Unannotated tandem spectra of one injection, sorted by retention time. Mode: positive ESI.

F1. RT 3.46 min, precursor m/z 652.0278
133.0868 ... 100.0
177.1137 ... 66.3
89.0604 ... 30.6
221.1389 ... 24.3
635.3827 ... 20.9
636.3929 ... 13.4
131.0720 ... 8.4
591.3576 ... 6.9
219.1206 ... 6.3
143.1219 ... 5.8
134.0918 ... 5.7
117.0931 ... 5.6
175.0958 ... 5.6
178.1144 ... 5.0
283.1750 ... 4.9
222.1430 ... 4.8
327.2043 ... 4.0
267.1819 ... 4.0

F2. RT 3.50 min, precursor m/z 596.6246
263.1367 ... 100.0
147.0484 ... 80.9
213.0887 ... 45.4
155.0802 ... 43.1
110.0720 ... 42.5
127.0852 ... 39.7
143.1171 ... 37.8
264.1423 ... 30.2
191.0747 ... 26.6
312.1556 ... 24.7
310.1397 ... 22.2
145.0693 ... 20.5
352.1227 ... 18.1
493.2247 ... 17.2
350.1447 ... 16.4
103.0212 ... 16.3
367.1611 ... 16.2
235.1256 ... 16.0

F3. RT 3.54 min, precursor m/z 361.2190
361.2214 ... 100.0
251.0809 ... 38.1
207.0544 ... 28.2
277.0977 ... 28.0
359.1891 ... 22.2
189.0416 ... 19.5
233.0721 ... 16.6
181.0388 ... 15.4
321.1245 ... 14.8
163.0304 ... 14.7
152.0592 ... 11.1
145.0159 ... 7.7
225.0612 ... 6.8
295.1056 ... 6.6
183.0722 ... 5.9
255.0694 ... 4.7
173.0779 ... 4.6
230.0725 ... 4.3

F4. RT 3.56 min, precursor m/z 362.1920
299.1432 ... 100.0
339.2281 ... 57.6
282.1188 ... 53.9
175.0280 ... 49.7
191.9462 ... 44.5
225.0660 ... 41.4

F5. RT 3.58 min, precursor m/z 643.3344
643.3294 ... 100.0
602.0001 ... 6.1
209.0921 ... 4.7
84.0828 ... 4.6
237.1009 ... 4.6
148.0470 ... 4.5
641.2424 ... 4.3
390.8481 ... 4.3
461.1920 ... 4.2
346.9799 ... 4.2
210.0697 ... 4.1
343.1934 ... 4.1

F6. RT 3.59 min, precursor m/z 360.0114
299.1393 ... 100.0
271.1431 ... 30.2
241.0967 ... 22.8
225.0799 ... 22.0
255.1153 ... 16.7
242.1078 ... 15.8
225.1027 ... 15.3
239.1157 ... 14.7
211.1239 ... 14.4
256.1247 ... 11.6
253.1252 ... 11.5
284.1082 ... 11.4
211.0981 ... 10.4
226.0830 ... 9.5
300.1432 ... 9.0
227.1186 ... 9.0
257.1273 ... 8.7
198.0941 ... 8.6

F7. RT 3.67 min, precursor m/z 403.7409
251.0815 ... 100.0
277.0961 ... 69.5
133.0859 ... 62.5
207.0540 ... 58.0
233.0726 ... 51.9
321.1221 ... 45.9
163.0269 ... 31.3
189.0423 ... 23.2
365.1550 ... 20.7
196.0863 ... 20.6
174.0679 ... 19.2
177.1118 ... 17.9
261.1321 ... 17.7
295.1121 ... 17.7
303.1087 ... 17.7
381.6987 ... 17.3
313.1997 ... 15.8
166.0744 ... 15.4

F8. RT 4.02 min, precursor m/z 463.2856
463.2870 ... 100.0
288.1588 ... 18.6
203.0714 ... 17.0
461.2727 ... 4.0
204.0743 ... 2.9
229.0976 ... 2.6
141.0188 ... 2.5
289.1615 ... 2.5
402.1406 ... 2.5

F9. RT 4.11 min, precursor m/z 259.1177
125.0235 ... 100.0
111.0443 ... 14.0
97.0279 ... 13.8
167.0353 ... 13.0
139.0373 ... 8.4
126.0281 ... 7.9
83.0521 ... 4.7

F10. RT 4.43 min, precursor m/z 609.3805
609.3838 ... 100.0
414.3003 ... 31.8
301.1533 ... 13.0
470.2600 ... 12.5
180.1039 ... 11.1
339.2667 ... 10.5
358.1835 ... 7.4
142.0190 ... 7.2
181.1061 ... 7.0
303.1667 ... 5.8
415.3123 ... 5.6
321.2645 ... 5.5
163.1485 ... 4.8
158.0807 ... 4.6
322.2658 ... 4.6
215.1885 ... 4.2
357.1766 ... 4.2
299.1385 ... 4.2

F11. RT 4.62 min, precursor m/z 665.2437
315.1327 ... 100.0
315.0982 ... 72.9
188.0698 ... 42.2
233.0926 ... 39.5
443.1467 ... 22.5
205.0963 ... 19.3
333.1063 ... 17.6
291.1002 ... 13.2
232.0808 ... 12.4
444.1487 ... 10.8
316.1057 ... 10.0
162.0586 ... 8.6
316.1391 ... 8.1
529.2037 ... 8.0
189.0742 ... 6.6
269.0904 ... 6.4
425.1436 ... 6.1
187.0884 ... 6.0

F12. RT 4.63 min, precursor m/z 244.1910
182.0893 ... 100.0
181.0862 ... 32.4
183.0916 ... 20.0
164.0801 ... 15.1
139.0396 ... 11.0
163.0794 ... 8.6
153.0531 ... 8.4
140.0447 ... 6.8
154.0588 ... 6.5
136.0848 ... 4.5

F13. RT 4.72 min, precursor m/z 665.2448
315.1317 ... 100.0
315.0959 ... 72.2
233.0934 ... 50.0
443.1437 ... 33.7
205.0991 ... 29.1
511.2018 ... 20.7
232.0827 ... 20.4
316.1359 ... 17.3
529.2084 ... 17.2
291.0994 ... 16.0
425.1373 ... 15.2
188.0724 ... 14.5
316.1032 ... 14.3
333.1037 ... 12.5
269.0957 ... 12.3
243.1089 ... 11.3
512.2003 ... 10.1
172.0756 ... 9.2

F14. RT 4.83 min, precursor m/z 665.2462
315.0948 ... 100.0
315.1295 ... 93.8
443.1406 ... 61.5
529.2062 ... 52.6
511.1960 ... 42.4
188.0686 ... 34.9
233.0885 ... 28.6
205.0973 ... 27.8
187.0868 ... 23.5
172.0745 ... 19.5
512.2042 ... 18.3
488.2671 ... 16.7
316.1371 ... 16.6
291.0931 ... 16.3
425.1311 ... 15.3
333.1044 ... 15.2
229.0949 ... 14.6
467.1962 ... 14.4

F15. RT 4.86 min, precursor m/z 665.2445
315.0982 ... 100.0
315.1337 ... 89.6
188.0699 ... 78.1
233.0922 ... 71.6
443.1441 ... 44.7
529.2065 ... 42.8
488.2711 ... 38.3
511.1964 ... 28.3
425.1348 ... 26.0
489.2698 ... 25.0
205.0990 ... 24.9
269.0934 ... 21.9
316.1046 ... 21.3
229.0942 ... 20.3
172.0755 ... 19.5
291.0971 ... 18.9
341.1135 ... 17.8
316.1374 ... 16.8

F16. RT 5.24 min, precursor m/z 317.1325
299.1394 ... 100.0
225.1035 ... 30.9
187.0880 ... 19.1
300.1391 ... 17.9
211.1236 ... 15.9
240.1259 ... 15.7
239.1155 ... 15.2
271.1447 ... 15.1
197.1085 ... 14.6
212.1310 ... 14.3
212.0951 ... 13.0
135.0939 ... 12.6
191.0836 ... 12.3
284.1157 ... 11.5
227.1269 ... 9.4
163.0905 ... 9.1
257.1280 ... 9.1
257.0921 ... 8.8

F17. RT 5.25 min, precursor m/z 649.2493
299.1385 ... 100.0
300.1432 ... 12.7
315.0990 ... 10.2
326.1277 ... 8.6
299.1042 ... 5.9
120.0808 ... 5.8
302.1143 ... 5.8
629.2512 ... 5.6
607.2798 ... 5.4
301.1141 ... 5.4
205.0960 ... 5.0
187.0907 ... 4.9
647.3480 ... 4.8
159.0891 ... 4.7
286.1232 ... 4.6
472.2753 ... 4.6
241.0969 ... 4.3
325.1224 ... 4.2

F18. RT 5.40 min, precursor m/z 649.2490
299.1389 ... 100.0
300.1409 ... 22.6
326.1243 ... 9.6
120.0796 ... 7.4
301.1215 ... 6.9
205.0971 ... 6.8
286.1308 ... 6.7
443.1803 ... 5.8
315.1378 ... 5.1
488.2638 ... 5.0
315.1027 ... 4.9
270.1057 ... 4.4
384.1650 ... 4.4
298.1008 ... 4.3
228.0939 ... 4.2
190.0926 ... 4.1
349.1468 ... 4.1
325.1201 ... 4.1

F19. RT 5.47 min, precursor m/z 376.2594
376.2549 ... 100.0
302.1841 ... 43.2
292.1989 ... 36.0
209.1272 ... 31.4
293.1846 ... 21.7
262.2512 ... 14.9
275.1745 ... 14.7
218.1285 ... 12.4
303.1880 ... 7.2
208.1432 ... 6.3
125.0720 ... 5.3
126.0559 ... 3.9
358.2457 ... 3.9
219.1158 ... 3.6
294.1856 ... 3.4
210.1283 ... 3.4
276.1748 ... 2.3
191.1173 ... 2.1

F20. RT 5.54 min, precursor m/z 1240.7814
288.1559 ... 100.0
169.0977 ... 29.4
136.0746 ... 23.7
416.2137 ... 20.6
440.2152 ... 19.9
270.1409 ... 13.9
289.1604 ... 13.0
141.1022 ... 12.1
398.1920 ... 10.3
191.1051 ... 10.1
248.1247 ... 9.5
129.1043 ... 9.2
201.1214 ... 8.6
422.2053 ... 8.0
101.0731 ... 8.0
223.1087 ... 7.8
289.1874 ... 7.5
197.1289 ... 7.5

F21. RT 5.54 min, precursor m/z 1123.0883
416.2148 ... 100.0
120.0801 ... 60.2
248.1264 ... 56.2
136.0750 ... 39.6
270.1422 ... 31.2
147.0790 ... 26.8
417.2242 ... 25.0
440.2022 ... 23.8
702.3279 ... 23.0
288.1493 ... 20.4
398.1996 ... 17.7
169.0936 ... 17.5
216.0931 ... 17.1
129.1055 ... 16.2
234.1187 ... 14.3
247.1458 ... 14.3
229.1185 ... 13.7
219.1466 ... 13.6

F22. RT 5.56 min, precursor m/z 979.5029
416.2158 ... 100.0
136.0753 ... 92.2
248.1260 ... 75.3
120.0808 ... 67.5
398.2015 ... 46.4
440.2117 ... 39.2
129.1031 ... 34.0
216.0997 ... 28.0
230.1143 ... 24.1
169.0966 ... 21.8
130.0497 ... 19.3
212.1074 ... 19.1
147.0766 ... 19.0
270.1469 ... 18.8
141.1044 ... 18.5
201.1250 ... 17.2
283.1447 ... 16.6
417.2085 ... 16.3

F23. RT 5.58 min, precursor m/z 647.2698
299.1391 ... 100.0
300.1419 ... 20.4
647.2715 ... 19.7
441.1671 ... 11.8
443.1813 ... 9.9
255.1127 ... 9.7
301.1181 ... 8.9
190.0858 ... 8.3
327.1361 ... 7.7
286.1310 ... 7.3
205.0979 ... 6.2
329.1516 ... 4.9
413.1705 ... 4.8
331.1284 ... 4.2

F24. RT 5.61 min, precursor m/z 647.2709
299.1386 ... 100.0
300.1418 ... 21.8
647.2708 ... 14.8
443.1805 ... 11.6
255.1124 ... 10.7
441.1655 ... 10.2
327.1328 ... 9.9
301.1188 ... 9.8
190.0861 ... 9.2
205.0982 ... 5.7
286.1335 ... 5.1
413.1699 ... 4.4

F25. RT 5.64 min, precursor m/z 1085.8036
288.1534 ... 100.0
120.0810 ... 66.7
136.0751 ... 38.4
169.0948 ... 27.7
440.2126 ... 27.3
416.2123 ... 26.0
270.1435 ... 24.5
216.0965 ... 17.1
289.1605 ... 14.4
141.1024 ... 13.6
129.1015 ... 12.6
234.1237 ... 12.3
529.2609 ... 12.3
816.4037 ... 11.0
482.2542 ... 11.0
276.1349 ... 9.9
86.0994 ... 9.5
400.2203 ... 9.2

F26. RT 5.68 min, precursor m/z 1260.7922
416.2145 ... 100.0
248.1246 ... 34.7
417.2195 ... 21.4
440.2169 ... 20.2
288.1568 ... 17.8
136.0764 ... 16.9
270.1463 ... 13.9
169.0981 ... 12.3
147.0739 ... 11.8
129.1042 ... 11.7
120.0810 ... 11.0
398.2051 ... 10.6
702.3558 ... 6.4
311.1730 ... 6.2
229.1181 ... 6.1
544.2618 ... 5.7
249.1239 ... 5.5
684.3199 ... 5.4

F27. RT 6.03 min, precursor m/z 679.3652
351.1816 ... 100.0
352.1836 ... 14.6
677.4596 ... 14.0
353.1815 ... 13.6
104.1091 ... 12.5
184.0738 ... 12.0
505.2391 ... 9.4
129.1020 ... 7.8
159.0955 ... 7.2
580.2790 ... 6.0
120.0831 ... 4.9
188.0697 ... 4.5
264.2878 ... 4.2
130.0668 ... 4.0

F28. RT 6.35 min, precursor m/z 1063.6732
520.3411 ... 100.0
544.3411 ... 93.7
184.0742 ... 49.8
521.3445 ... 26.5
545.3443 ... 26.2
104.1076 ... 23.5
1063.6737 ... 17.2
542.3235 ... 7.6
502.3308 ... 5.9
526.3307 ... 5.1
546.3482 ... 4.7
522.3477 ... 4.3

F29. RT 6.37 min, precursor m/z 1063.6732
520.3401 ... 100.0
544.3398 ... 92.5
184.0744 ... 63.9
104.1080 ... 44.1
542.3234 ... 34.7
521.3447 ... 24.8
545.3447 ... 22.0
483.2504 ... 20.9
543.3279 ... 11.3
1063.6702 ... 10.9
502.3325 ... 6.9
484.2543 ... 6.2
546.3498 ... 4.9
522.3430 ... 4.7

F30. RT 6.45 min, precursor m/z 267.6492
184.0735 ... 100.0
216.9801 ... 54.6
190.9643 ... 48.8
172.9516 ... 40.6
136.9320 ... 26.1
125.0008 ... 22.3
154.9401 ... 20.5
104.1068 ... 20.3
192.9605 ... 15.7
240.1010 ... 14.3
198.9660 ... 13.7
149.0156 ... 12.1
181.0285 ... 10.9
98.9867 ... 9.7
118.9240 ... 8.7
162.9505 ... 7.9
190.9416 ... 7.6
86.1014 ... 7.1

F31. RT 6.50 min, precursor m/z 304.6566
184.0727 ... 100.0
216.9789 ... 54.6
104.1059 ... 49.5
190.9632 ... 39.8
124.9976 ... 36.9
172.9539 ... 20.9
198.9709 ... 20.6
136.9289 ... 18.2
112.9908 ... 17.0
162.9446 ... 14.4
154.9417 ... 13.1
180.9534 ... 12.5
118.9195 ... 11.3
149.0104 ... 11.2
228.9774 ... 11.1
86.0940 ... 9.7
117.0724 ... 8.3
192.9597 ... 7.9

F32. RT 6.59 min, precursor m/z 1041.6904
496.3425 ... 100.0
546.3583 ... 94.5
184.0745 ... 50.1
497.3464 ... 26.1
547.3616 ... 25.9
104.1078 ... 22.0
1041.6907 ... 14.7
478.3314 ... 5.9
528.3474 ... 5.5
548.3647 ... 4.7

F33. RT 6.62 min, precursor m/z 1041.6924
184.0750 ... 100.0
522.3585 ... 36.2
496.3409 ... 31.8
546.3575 ... 23.2
518.3223 ... 19.2
544.3391 ... 17.5
104.1080 ... 12.4
547.3603 ... 8.4
523.3569 ... 8.3
497.3493 ... 8.1
485.2686 ... 7.2
459.2498 ... 6.1
545.3413 ... 5.6
519.3256 ... 5.4
1041.6842 ... 5.1
520.3364 ... 4.7

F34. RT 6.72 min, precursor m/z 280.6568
184.0742 ... 100.0
104.1071 ... 43.8
216.9783 ... 41.9
190.9636 ... 30.6
125.0002 ... 25.2
136.9305 ... 24.8
198.9684 ... 19.1
162.9461 ... 17.7
112.9906 ... 16.9
172.9516 ... 16.9
228.9792 ... 16.7
149.0124 ... 14.0
163.0141 ... 10.4
131.0007 ... 10.3
180.9572 ... 9.7
210.9697 ... 8.4
192.9566 ... 7.5
154.9388 ... 6.8

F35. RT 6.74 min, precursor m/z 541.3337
485.2672 ... 100.0
104.1073 ... 63.0
339.2915 ... 28.1
146.9821 ... 20.3
184.0753 ... 17.6
504.3457 ... 11.2
475.2166 ... 9.9
486.2701 ... 9.0
240.1005 ... 5.9
339.2227 ... 4.8
216.9805 ... 4.7
505.3537 ... 4.3
441.2375 ... 4.1
340.2985 ... 4.0
504.2750 ... 4.0

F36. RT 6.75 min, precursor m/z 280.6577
184.0745 ... 100.0
216.9812 ... 53.9
104.1090 ... 46.6
125.0011 ... 38.6
136.9331 ... 24.2
228.9832 ... 24.0
190.9642 ... 23.8
162.9490 ... 16.6
154.9447 ... 15.4
112.9926 ... 15.3
198.9707 ... 14.5
172.9545 ... 12.3
180.9577 ... 11.8
149.0171 ... 9.9
214.9628 ... 7.5
118.9217 ... 6.7
192.9596 ... 6.5
131.0029 ... 6.1

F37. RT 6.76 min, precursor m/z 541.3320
485.2655 ... 100.0
104.1064 ... 42.5
184.0727 ... 34.8
339.2937 ... 21.9
146.9815 ... 19.5
486.2704 ... 12.9
504.3454 ... 7.5
475.2132 ... 6.6
339.2186 ... 4.7
483.2468 ... 4.7

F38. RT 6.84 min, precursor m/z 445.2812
195.0664 ... 100.0
167.0721 ... 54.0
223.0618 ... 48.5
169.0506 ... 36.2
149.0612 ... 35.6
151.0771 ... 31.9
141.0556 ... 18.4
193.0513 ... 16.8
241.0706 ... 16.7
123.0816 ... 15.0
197.0826 ... 12.9
221.0463 ... 12.8
169.0876 ... 11.9
121.0649 ... 11.0
239.0567 ... 9.6
196.0701 ... 9.3
177.0570 ... 8.7
213.0757 ... 6.3

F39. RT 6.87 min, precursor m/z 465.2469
465.2484 ... 100.0
409.1846 ... 15.4
292.3006 ... 12.2
223.0625 ... 7.5
195.0648 ... 7.1
293.3074 ... 5.0
411.1977 ... 4.8
167.0687 ... 4.2
213.0786 ... 4.2
224.0669 ... 4.0
184.0750 ... 3.8
337.2033 ... 3.5
197.0810 ... 3.3
365.2035 ... 3.2
410.1838 ... 3.2
294.3052 ... 3.1
151.0746 ... 3.0
161.0121 ... 2.9

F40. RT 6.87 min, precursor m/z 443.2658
179.0350 ... 100.0
221.0462 ... 87.3
149.0606 ... 20.8
193.0509 ... 18.6
239.0560 ... 15.9
151.0418 ... 14.0
195.0656 ... 11.5
222.0502 ... 9.9
180.0370 ... 9.8
151.0767 ... 9.1
167.0719 ... 8.7
165.0540 ... 8.1
223.0597 ... 8.0
147.0468 ... 5.4
213.0774 ... 5.1
184.0737 ... 4.7
169.0483 ... 4.6
211.0603 ... 4.3

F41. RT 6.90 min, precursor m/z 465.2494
465.2479 ... 100.0
409.1866 ... 13.2
195.0681 ... 10.1
167.0683 ... 6.8
223.0621 ... 6.2
391.1869 ... 6.1
292.3018 ... 4.6
169.0554 ... 4.2
86.0990 ... 4.0
393.1798 ... 3.8
410.1855 ... 3.8
241.0757 ... 3.4
367.1837 ... 3.0

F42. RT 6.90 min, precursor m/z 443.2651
221.0465 ... 100.0
179.0354 ... 93.1
151.0405 ... 24.1
193.0505 ... 15.3
180.0391 ... 14.2
195.0687 ... 13.7
211.0633 ... 12.0
222.0518 ... 11.1
151.0774 ... 6.9
223.0631 ... 6.8
165.0568 ... 6.6
167.0715 ... 6.5
121.0660 ... 5.4
169.0482 ... 4.7
149.0617 ... 4.1

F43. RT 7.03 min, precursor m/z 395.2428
184.0759 ... 100.0
395.2434 ... 54.7
125.0007 ... 27.3
262.2564 ... 17.8
264.2730 ... 14.7
337.2076 ... 11.1
319.1989 ... 9.0
283.1206 ... 9.0
313.2041 ... 9.0
185.0758 ... 8.8
155.0140 ... 7.9
236.2396 ... 7.3
216.9768 ... 7.0
393.2215 ... 6.7
163.0243 ... 6.2
95.0885 ... 6.0
339.1877 ... 5.5

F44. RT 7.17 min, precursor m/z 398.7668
337.2059 ... 100.0
339.2219 ... 56.4
184.0744 ... 39.7
331.2167 ... 25.1
338.2127 ... 22.7
319.1974 ... 22.3
163.0163 ... 20.9
313.2023 ... 17.4
321.2126 ... 15.0
216.9755 ... 10.4
181.0252 ... 9.6
322.2137 ... 9.3
125.0031 ... 8.8
357.2435 ... 8.3
295.1977 ... 6.9
332.2228 ... 6.7
340.2305 ... 5.5
337.1456 ... 5.4

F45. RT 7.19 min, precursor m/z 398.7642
337.2072 ... 100.0
339.2244 ... 43.4
184.0761 ... 42.7
331.2200 ... 24.9
319.1942 ... 23.6
338.2109 ... 22.6
163.0190 ... 22.1
313.2088 ... 18.0
355.2187 ... 12.9
125.0004 ... 12.2
339.1843 ... 10.9
321.2053 ... 10.7
86.0982 ... 10.7
264.2650 ... 10.6
164.0196 ... 9.7
181.0245 ... 9.2
320.1984 ... 8.2
203.0643 ... 8.1

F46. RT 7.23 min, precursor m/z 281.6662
184.0752 ... 100.0
104.1079 ... 60.5
216.9790 ... 51.7
190.9662 ... 45.9
228.9813 ... 33.0
125.0026 ... 29.7
136.9339 ... 26.4
162.9503 ... 22.0
86.0985 ... 18.8
172.9589 ... 18.6
198.9681 ... 17.5
149.0146 ... 17.2
131.0018 ... 14.4
180.9585 ... 14.0
112.9916 ... 13.6
185.0780 ... 11.6
258.0475 ... 9.9
118.9223 ... 9.4

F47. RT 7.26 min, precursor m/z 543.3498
487.2838 ... 100.0
104.1086 ... 47.7
341.3083 ... 24.3
146.9830 ... 19.1
184.0748 ... 17.4
506.3644 ... 12.7
299.0653 ... 7.5
216.9793 ... 6.1
488.2861 ... 6.0
507.3657 ... 5.6

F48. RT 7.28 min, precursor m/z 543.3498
487.2806 ... 100.0
104.1083 ... 41.0
299.0646 ... 27.3
341.3069 ... 27.1
184.0754 ... 27.0
146.9839 ... 24.1
281.0564 ... 7.6
488.2872 ... 7.6
300.0602 ... 7.3
240.1039 ... 7.3
506.3623 ... 6.1
301.0644 ... 5.4
216.9802 ... 4.8

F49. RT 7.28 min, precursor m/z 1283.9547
184.0748 ... 100.0
524.3737 ... 39.8
760.5872 ... 16.7
758.5752 ... 15.7
525.3757 ... 12.3
759.5745 ... 8.5
185.0780 ... 6.5
761.5925 ... 6.1
1283.9608 ... 4.6

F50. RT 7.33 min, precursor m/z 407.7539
184.0760 ... 100.0
264.2669 ... 26.8
125.0023 ... 18.4
189.0069 ... 16.7
262.2594 ... 11.6
163.0165 ... 11.3
169.0191 ... 10.9
199.0284 ... 7.2
181.0295 ... 6.6
102.0937 ... 6.6
185.0851 ... 6.5
174.9927 ... 6.3
334.1738 ... 6.2
86.1000 ... 6.1
167.0379 ... 6.0
265.2670 ... 6.0
335.1884 ... 5.9
201.0274 ... 5.7

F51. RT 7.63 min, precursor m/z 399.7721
337.2073 ... 100.0
339.2253 ... 52.7
184.0743 ... 42.3
125.0015 ... 38.6
319.1976 ... 33.0
313.2104 ... 27.1
331.2177 ... 25.6
163.0155 ... 22.9
181.0285 ... 18.2
338.2112 ... 17.2
216.9837 ... 14.8
321.2097 ... 12.7
262.2564 ... 11.7
355.2156 ... 11.5
87.0979 ... 10.0
198.9664 ... 9.4
320.1982 ... 9.0
357.2329 ... 9.0

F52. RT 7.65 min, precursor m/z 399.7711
337.2086 ... 100.0
184.0756 ... 75.8
339.2235 ... 55.1
319.1948 ... 40.6
163.0155 ... 40.4
331.2208 ... 23.8
321.2089 ... 22.6
125.0032 ... 17.9
340.2300 ... 14.6
313.2049 ... 14.3
216.9776 ... 13.5
357.2391 ... 13.0
264.2655 ... 11.9
338.2140 ... 11.9
262.2545 ... 10.3
147.0007 ... 8.3
164.0166 ... 8.2
332.2186 ... 8.1

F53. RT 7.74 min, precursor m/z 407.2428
407.2433 ... 100.0
184.0749 ... 37.9
264.2675 ... 9.9
124.9998 ... 9.3
163.0186 ... 6.0
262.2558 ... 6.0
351.1842 ... 5.5
189.0000 ... 4.1
335.1659 ... 3.7
263.2551 ... 3.6
161.0142 ... 2.9
352.1814 ... 2.9
199.0302 ... 2.8
131.0012 ... 2.7
153.0258 ... 2.5
86.0967 ... 2.3
169.0173 ... 2.3
185.0079 ... 2.2

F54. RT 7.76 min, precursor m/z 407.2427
407.2415 ... 100.0
184.0749 ... 18.8
264.2724 ... 6.2
189.0085 ... 4.3
185.0780 ... 4.1
125.0007 ... 3.5
351.1735 ... 3.3
181.0230 ... 3.0
262.2518 ... 2.4
334.1705 ... 2.2
335.1832 ... 2.2
155.0125 ... 2.1
153.0532 ... 2.1
140.9832 ... 2.0
95.0789 ... 1.8
130.9995 ... 1.7
182.9930 ... 1.7
263.2572 ... 1.6

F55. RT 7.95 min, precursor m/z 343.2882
184.0742 ... 100.0
264.2700 ... 47.7
125.0013 ... 20.0
185.0776 ... 6.7
265.2751 ... 6.4
86.0927 ... 5.0

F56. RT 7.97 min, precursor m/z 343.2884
184.0748 ... 100.0
264.2701 ... 54.4
125.0006 ... 20.6
265.2748 ... 16.8
185.0769 ... 8.2
86.0955 ... 6.4
98.9833 ... 4.6

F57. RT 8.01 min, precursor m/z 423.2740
423.2755 ... 100.0
184.0742 ... 61.9
163.0173 ... 14.7
189.0105 ... 14.0
191.0031 ... 9.5
239.0616 ... 8.2
157.0169 ... 7.8
125.0028 ... 7.2
174.9913 ... 6.6
209.0465 ... 6.3
213.9444 ... 6.1
176.9841 ... 5.8
186.9960 ... 5.6
172.9925 ... 5.5
260.2386 ... 5.4
276.0020 ... 5.2
163.0403 ... 5.0
367.2032 ... 4.9

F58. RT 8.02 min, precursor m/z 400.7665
184.0748 ... 100.0
123.0817 ... 24.4
197.0824 ... 21.2
169.0883 ... 20.1
151.0752 ... 13.5
125.0016 ... 11.2
141.0912 ... 9.2
258.0073 ... 9.2
337.2065 ... 8.1
185.0801 ... 8.0
264.2704 ... 6.8
339.2189 ... 6.7
236.0588 ... 5.8
272.9907 ... 5.1
256.0086 ... 5.1
273.9979 ... 5.0
163.0158 ... 4.2
158.0112 ... 4.1

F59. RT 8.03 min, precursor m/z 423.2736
423.2766 ... 100.0
184.0764 ... 28.1
163.0166 ... 13.3
125.0017 ... 10.8
185.0130 ... 10.8
174.9911 ... 10.2
169.0161 ... 10.0
102.0923 ... 8.6
367.2039 ... 7.7
189.0062 ... 7.5
183.0352 ... 6.4
209.0827 ... 6.0
167.9968 ... 5.9
181.0534 ... 5.8
258.0073 ... 5.7
175.0294 ... 5.5
171.0382 ... 5.3
213.0414 ... 5.1

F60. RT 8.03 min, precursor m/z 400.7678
184.0751 ... 100.0
169.0877 ... 26.5
151.0754 ... 18.8
197.0824 ... 15.4
123.0801 ... 9.2
125.0007 ... 7.4
264.2736 ... 7.3
141.0925 ... 7.1
185.0789 ... 6.5
337.2024 ... 6.3
256.0040 ... 6.2
258.0081 ... 6.0
163.0152 ... 5.8
262.2536 ... 5.5
272.9921 ... 5.0
95.0866 ... 5.0
339.2202 ... 4.9
195.0676 ... 4.3

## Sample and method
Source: Homo sapiens
MS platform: maXis
Sample: material: plasma
Data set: S aureus infection biomarkers
